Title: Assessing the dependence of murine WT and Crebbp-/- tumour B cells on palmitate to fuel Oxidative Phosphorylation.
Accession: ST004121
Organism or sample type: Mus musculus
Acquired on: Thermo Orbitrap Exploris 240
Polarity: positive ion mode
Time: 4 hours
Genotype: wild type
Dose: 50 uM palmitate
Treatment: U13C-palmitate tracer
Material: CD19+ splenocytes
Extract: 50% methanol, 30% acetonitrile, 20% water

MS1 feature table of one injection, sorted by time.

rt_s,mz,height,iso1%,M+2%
610,212.108,6.3e4,-,-
610,256.166,4.4e4,-,-
612,212.090,3.2e5,-,-
612,354.867,7.2e4,-,-
612,635.142,4.7e4,-,-
612,175.144,4.5e4,-,-
612,95.061,7.8e5,-,-
612,383.218,6.4e5,-,-
612,212.099,5.5e5,-,-
612,228.196,4.6e5,-,-
612,276.196,4.2e5,-,-
612,613.160,3.1e5,25,11
612,247.094,2.7e5,-,-
612,401.248,2.0e5,-,-
612,193.161,1.1e5,-,-
612,329.005,9.8e4,-,-
612,353.207,9.2e4,-,-
612,212.106,7.5e4,-,-
612,406.222,6.3e4,-,-
612,299.258,5.8e4,-,-
612,419.316,5.6e4,-,-
612,394.353,5.2e4,-,-
613,206.152,7.4e4,-,-
615,290.072,4.8e4,-,-
619,76.076,1.3e5,-,-
620,278.910,6.6e4,-,-
620,212.138,5.6e4,-,-
620,318.893,5.2e4,-,-
620,398.859,4.7e4,-,-
620,373.902,4.5e4,-,-
621,338.342,6.6e4,-,-
621,354.027,6.2e4,-,-
622,142.939,1.4e5,-,-
622,193.161,9.3e4,-,-
622,185.112,7.3e4,-,-
622,366.211,5.7e4,-,-
622,175.133,4.9e4,-,-
623,621.068,1.3e5,-,-
623,262.897,7.3e4,-,-
623,452.003,5.8e4,-,-
623,198.943,4.5e4,-,-
624,710.651,1.2e5,-,-
624,212.052,5.6e4,-,-
624,314.179,4.7e4,-,-
625,212.139,4.6e4,-,-
626,193.161,7.9e4,-,-
628,828.758,1.5e5,-,-
628,193.161,6.8e4,-,-
628,618.450,5.3e4,-,-
629,827.923,4.1e5,-,-
629,262.144,4.7e4,-,-
630,828.090,5.1e5,-,-
630,198.622,7.9e4,-,-
630,824.098,5.0e4,-,-
632,118.086,6.8e5,-,-
632,828.424,3.5e5,-,-
632,621.194,3.2e5,-,-
632,203.150,2.8e5,-,-
632,172.133,1.0e5,-,-
633,444.032,2.4e5,-,-
633,621.946,7.0e4,-,-
633,617.698,4.5e4,-,-
634,709.648,2.9e5,-,-
634,423.183,2.6e5,-,-
634,710.938,6.1e4,-,-
634,503.006,5.5e4,-,-
635,710.365,4.5e5,-,-
635,193.161,8.4e4,-,-
635,212.111,4.9e4,-,-
636,194.085,8.4e5,-,-
636,98.071,5.3e5,-,-
636,828.257,4.9e5,-,-
636,212.089,3.1e5,-,-
636,103.087,2.2e5,-,-
637,710.508,3.0e5,-,-
637,484.976,1.3e5,22,-
637,458.182,4.5e4,-,-
638,709.792,6.7e5,12,-
638,621.319,4.4e5,-,-
638,502.003,2.3e5,-,-
638,779.884,9.3e4,-,-
638,466.014,6.1e4,-,-
638,606.085,5.5e4,-,-
638,591.946,4.7e4,-,-
639,621.444,4.0e5,-,-
639,828.591,2.5e5,-,-
640,506.958,1.2e5,-,-
641,709.935,9.2e5,-,-
641,780.066,5.2e4,-,-
642,827.755,1.6e5,-,-
642,857.571,7.2e4,-,-
643,710.078,9.8e5,-,-
643,95.061,7.8e5,-,-
643,621.570,3.0e5,-,-
643,779.428,1.6e5,-,-
643,410.031,1.2e5,-,-
643,659.825,7.8e4,-,-
643,659.671,7.7e4,-,-
644,621.695,2.3e5,-,-
644,621.820,1.2e5,-,-
644,715.812,5.1e4,-,-
645,779.519,2.4e5,-,-
645,715.396,7.0e4,-,-
645,215.094,1.4e5,-,-
645,857.370,9.8e4,-,-
646,710.221,7.3e5,-,-
646,714.643,3.9e5,-,-
646,857.471,1.0e5,-,-
646,659.902,5.1e4,-,-
647,714.476,1.9e5,134,-
648,828.925,9.1e4,-,-
648,254.161,6.5e4,-,-
648,256.890,4.8e4,-,-
649,95.061,7.6e5,-,-
649,714.894,1.9e5,31,-
649,105.074,1.7e5,-,-
649,543.142,5.0e4,-,-
649,316.285,4.6e4,-,-
650,714.394,1.3e5,-,-
650,779.793,1.3e5,-,-
650,117.102,5.6e4,-,-
651,86.097,4.4e4,-,-
652,714.560,2.8e5,-,-
652,212.113,4.4e4,-,-
653,714.977,1.4e5,-,-
654,779.702,1.9e5,-,-
654,705.940,5.0e4,-,-
655,262.907,1.7e5,-,-
655,188.176,7.5e4,-,-
656,779.610,2.4e5,-,-
656,857.571,9.3e4,-,-
656,857.671,7.2e4,-,-
657,857.270,7.2e4,-,-
657,659.902,5.4e4,-,-
657,298.187,4.5e4,-,-
658,714.727,2.5e5,-,-
659,189.160,6.4e5,9,-
659,884.740,5.0e4,-,-
659,712.364,4.8e4,-,-
660,369.250,6.5e4,-,-
661,277.199,8.0e4,-,-
661,212.084,7.2e4,-,-
661,483.992,5.6e4,-,-
661,185.128,4.6e4,-,-
661,212.139,4.5e4,-,-
662,715.145,9.0e4,-,-
663,715.061,1.4e5,-,-
663,297.917,7.4e4,-,-
664,779.337,1.1e5,-,-
664,118.086,7.1e5,-,-
664,193.161,6.9e4,-,-
665,177.958,8.1e4,-,-
665,617.949,6.7e4,-,-
665,89.071,5.1e4,-,-
665,715.979,4.8e4,-,-
666,179.128,1.0e5,-,-
666,212.137,4.9e4,-,-
667,142.948,2.6e5,-,-
667,98.071,2.2e5,-,-
667,357.250,1.7e5,20,-
667,659.748,6.0e4,-,-
668,86.060,2.2e5,-,-
668,218.984,2.1e5,-,-
668,857.571,6.5e4,-,-
669,486.281,7.1e4,-,-
669,603.024,4.3e4,-,-
670,212.088,2.4e5,-,-
670,598.068,9.3e4,-,-
672,715.229,6.7e4,-,-
673,884.634,7.7e4,-,-
673,779.246,5.6e4,-,-
674,203.007,1.5e5,-,-
674,714.392,9.8e4,-,-
674,884.581,5.7e4,-,-
674,281.939,5.0e4,-,-
674,424.187,4.9e4,-,-
675,779.975,6.9e4,-,-
675,706.370,6.0e4,-,-
675,793.446,4.5e4,-,-
676,95.061,7.1e5,-,-
677,243.158,5.9e4,-,-
678,300.892,1.1e5,-,-
680,354.036,1.6e5,-,-
680,212.105,1.3e5,-,-
680,212.109,5.1e4,-,-
682,133.097,1.3e5,-,-
682,194.102,4.4e4,-,-
683,212.107,6.8e4,-,-
684,85.076,4.4e4,-,-
685,382.201,1.3e5,-,-
686,194.085,7.6e5,-,-
686,92.071,8.5e4,-,-
686,884.843,5.5e4,-,-
688,217.950,1.2e5,-,-
689,319.899,4.6e4,-,-
690,212.138,5.3e4,-,-
690,212.088,2.4e5,-,-
691,618.074,5.8e4,-,-
695,473.995,5.4e4,-,-
695,195.968,4.5e4,-,-
696,212.078,5.1e4,-,-
697,315.159,2.9e5,-,-
697,212.052,5.1e4,-,-
698,194.085,7.4e5,-,-
698,523.998,7.4e4,-,-
699,193.161,4.6e4,-,-
700,228.145,4.7e4,-,-
702,621.946,5.5e4,-,-
704,212.138,5.2e4,-,-
704,618.074,4.6e4,-,-
705,255.098,1.4e5,-,-
707,578.274,6.3e4,-,-
708,212.088,2.7e5,-,-
708,212.090,1.9e5,-,-
709,176.092,6.4e4,-,-
709,176.924,5.7e4,-,-
711,95.061,7.1e5,-,-
711,621.194,1.2e5,-,-
711,193.161,5.0e4,-,-
711,714.559,4.9e4,-,-
712,198.906,6.3e4,-,-
713,212.107,6.9e4,-,-
714,246.181,8.2e5,12,-
715,95.061,7.8e5,-,-
716,201.973,8.3e4,-,-
718,621.068,5.1e4,-,-
723,104.072,6.7e4,-,-
723,315.301,5.1e4,-,-
725,714.810,4.6e4,-,-
727,220.925,1.2e5,-,-
728,212.052,4.9e4,-,-
729,175.133,5.5e4,-,-
730,130.086,6.8e4,-,-
731,194.085,8.1e5,-,-
732,358.201,1.6e5,-,-
733,147.113,3.3e5,8,-
733,128.071,4.8e4,-,-
737,339.621,4.7e4,-,-
737,335.158,4.7e4,-,-
738,261.121,1.3e5,-,-
738,238.643,8.1e4,-,-
739,621.194,1.3e5,-,-
740,118.086,6.4e5,-,-
740,175.119,3.5e5,-,-
741,194.085,7.7e5,-,-
741,100.078,4.8e4,-,-
744,212.079,4.7e4,-,-
748,194.085,7.7e5,-,-
748,175.113,8.1e4,-,-
748,175.112,6.9e4,-,-
749,118.086,6.0e5,-,-
749,828.757,4.9e4,-,-
750,215.094,1.4e5,-,-
750,292.142,1.1e5,23,-
751,212.088,2.8e5,-,-
752,175.114,2.1e5,-,-
752,128.082,1.1e5,-,-
753,219.083,4.6e4,-,-
754,194.085,8.9e5,-,-
754,176.116,4.5e5,7,-
754,197.101,1.8e5,-,-
754,158.092,1.1e5,-,-
754,157.108,4.4e4,-,-
755,212.088,2.5e5,-,-
755,130.098,2.1e5,-,-
755,127.098,1.1e5,-,-
755,828.591,8.1e4,-,-
755,295.078,6.8e4,-,-
755,597.295,6.7e4,-,-
755,385.197,4.4e4,-,-
756,118.086,6.5e5,-,-
756,186.124,2.8e5,-,-
756,174.087,8.9e4,-,-
756,827.755,4.4e4,-,-
757,175.115,2.5e5,-,-
757,116.071,1.3e5,-,-
758,175.124,2.0e5,-,-
760,149.023,4.8e4,-,-
762,621.695,9.3e4,-,-
762,195.088,9.0e4,-,-
762,370.001,6.1e4,-,-
767,118.086,6.7e5,-,-
767,175.133,5.9e4,-,-
768,194.085,7.5e5,-,-
770,161.107,3.4e5,-,-
770,621.695,4.5e4,-,-
776,194.085,7.7e5,-,-
776,212.053,4.7e4,-,-
776,377.927,4.4e4,-,-
776,95.061,7.3e5,-,-
777,710.651,5.3e4,-,-
777,331.945,4.8e4,-,-
778,212.138,5.2e4,-,-
779,406.202,8.7e4,-,-
779,828.758,5.4e4,-,-
780,146.081,4.7e4,-,-
784,139.018,1.7e5,-,-
784,290.123,1.7e5,-,-
784,828.090,9.3e4,-,-
785,100.078,4.6e4,-,-
787,212.088,2.3e5,-,-
787,98.071,1.6e5,-,-
787,85.076,5.1e4,-,-
788,95.061,6.9e5,-,-
789,118.086,7.1e5,-,-
793,212.051,4.3e4,-,-
794,709.935,1.9e5,-,-
794,212.052,5.3e4,-,-
796,123.040,1.9e5,-,-
796,621.570,7.8e4,-,-
796,343.165,5.1e4,-,-
798,291.640,4.1e5,-,-
798,212.090,2.7e5,-,-
802,274.057,5.1e4,-,-
803,621.444,9.5e4,-,-
804,337.934,4.7e4,-,-
807,112.087,9.4e5,-,-
808,118.086,6.1e5,-,-
808,212.108,5.3e4,-,-
809,275.091,6.1e4,-,-
810,827.923,7.3e4,-,-
810,122.006,5.4e4,-,-
810,407.193,4.9e4,-,-
810,162.076,4.9e4,-,-
811,827.756,4.9e4,-,-
813,621.194,5.3e4,-,-
814,194.085,8.4e5,-,-
814,212.090,3.1e5,-,-
815,95.061,7.3e5,-,-
816,250.994,5.1e4,-,-
817,827.756,5.4e4,-,-
817,311.945,4.7e4,-,-
819,280.984,4.8e4,-,-
821,212.105,9.2e4,-,-
822,194.085,8.3e5,-,-
823,100.074,1.1e5,-,-
823,257.968,4.3e4,-,-
824,621.319,6.4e4,-,-
825,313.934,6.1e4,-,-
825,547.988,4.6e4,-,-
827,112.087,9.6e5,-,-
827,95.061,7.0e5,-,-
827,432.888,5.0e4,-,-
829,212.103,2.0e5,-,-
829,351.938,1.1e5,-,-
829,710.508,6.8e4,-,-
831,621.194,9.1e4,-,-
831,212.053,4.5e4,-,-
832,252.049,4.6e4,-,-
833,446.169,8.2e4,-,-
833,274.994,7.4e4,-,-
834,95.061,7.2e5,-,-
834,118.086,6.5e5,-,-
835,710.078,1.5e5,-,-
835,209.069,4.6e4,-,-
836,291.069,1.0e5,-,-
836,346.982,6.2e4,-,-
836,143.040,4.9e4,-,-
838,256.984,5.8e4,-,-
838,503.230,4.3e4,-,-
839,97.991,2.7e5,-,-
839,198.001,1.0e5,-,-
840,118.086,6.4e5,-,-
840,375.938,5.3e4,-,-
843,95.061,7.0e5,-,-
843,378.901,5.6e4,-,-
844,194.085,8.5e5,-,-
846,95.061,7.3e5,-,-
846,407.193,5.8e4,-,-
846,102.091,4.4e4,-,-
847,118.086,6.4e5,-,-
849,212.088,2.5e5,-,-
849,198.124,7.8e4,-,-
851,297.960,7.0e4,-,-
852,454.870,5.7e4,-,-
853,290.035,1.0e5,-,-
853,174.001,4.6e4,-,-
854,406.691,2.4e5,-,-
854,511.733,1.5e5,-,-
854,197.017,1.0e5,-,-
854,397.686,9.3e4,34,-
854,827.756,4.7e4,-,-
855,212.053,4.9e4,-,-
857,461.139,5.8e4,-,-
857,252.049,4.4e4,-,-
858,212.102,2.9e5,-,-
858,397.184,2.3e5,-,-
858,502.728,1.1e5,-,-
858,447.161,5.8e4,-,-
859,194.085,8.3e5,-,-
859,212.107,7.8e4,-,-
859,335.158,6.1e4,-,-
859,72.081,4.7e4,-,-
860,118.086,6.3e5,-,-
860,193.095,1.5e5,-,-
860,242.158,4.3e4,-,-
861,233.968,8.2e4,-,-
863,710.508,5.0e4,-,-
864,235.080,3.1e5,-,-
864,545.999,4.6e4,-,-
